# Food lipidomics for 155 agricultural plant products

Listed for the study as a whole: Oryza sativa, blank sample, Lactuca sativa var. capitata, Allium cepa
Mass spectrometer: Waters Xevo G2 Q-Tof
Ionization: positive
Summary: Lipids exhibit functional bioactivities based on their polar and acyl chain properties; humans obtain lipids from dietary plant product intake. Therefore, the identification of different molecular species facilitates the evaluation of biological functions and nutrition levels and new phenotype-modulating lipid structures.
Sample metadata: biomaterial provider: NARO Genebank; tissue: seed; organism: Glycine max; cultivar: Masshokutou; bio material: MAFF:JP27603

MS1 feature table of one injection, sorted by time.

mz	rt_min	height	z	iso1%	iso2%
139.1125	0.04	7.1e2	-	-	-
215.1278	0.05	8.0e2	-	-	-
302.1988	0.05	6.7e2	-	-	-
255.1188	0.06	8.3e2	-	-	-
274.1616	0.06	6.5e2	-	-	-
229.1468	0.06	9.1e2	-	-	-
185.0829	0.06	5.7e2	-	-	-
179.1044	0.07	7.7e2	-	-	-
229.1093	0.07	6.4e2	-	-	-
195.1024	0.07	9.7e2	-	-	-
244.1563	0.07	7.6e2	-	-	-
276.1350	0.07	5.9e2	-	-	-
101.0606	0.07	6.2e2	-	-	-
187.0950	0.08	7.8e2	-	-	-
109.0667	0.08	5.8e2	-	-	-
241.1414	0.08	1.4e3	-	-	-
274.1681	0.08	7.7e2	-	-	-
181.0791	0.08	6.5e2	-	-	-
225.1141	0.09	1.1e3	-	-	-
188.9532	0.09	8.7e2	-	-	-
195.1278	0.09	8.0e2	-	-	-
269.1386	0.09	7.8e2	-	-	-
391.2932	0.09	7.7e2	-	-	-
269.1334	0.09	7.6e2	-	-	-
169.1228	0.10	7.2e2	-	-	-
283.1493	0.10	6.4e2	-	-	-
187.1352	0.10	7.4e2	-	-	-
111.0805	0.10	6.9e2	-	-	-
251.1877	0.10	6.1e2	-	-	-
260.1506	0.10	1.2e3	-	-	-
253.1819	0.11	6.4e2	-	-	-
281.1340	0.11	1.0e3	-	-	-
121.1249	0.11	6.2e2	-	-	-
188.9587	0.12	1.4e3	-	-	-
153.0933	0.12	8.2e2	-	-	-
195.1379	0.12	1.1e3	-	-	-
255.1211	0.12	8.3e2	-	-	-
229.1438	0.13	1.4e3	-	-	-
190.9607	0.13	1.2e3	-	-	-
171.1355	0.13	6.6e2	-	-	-
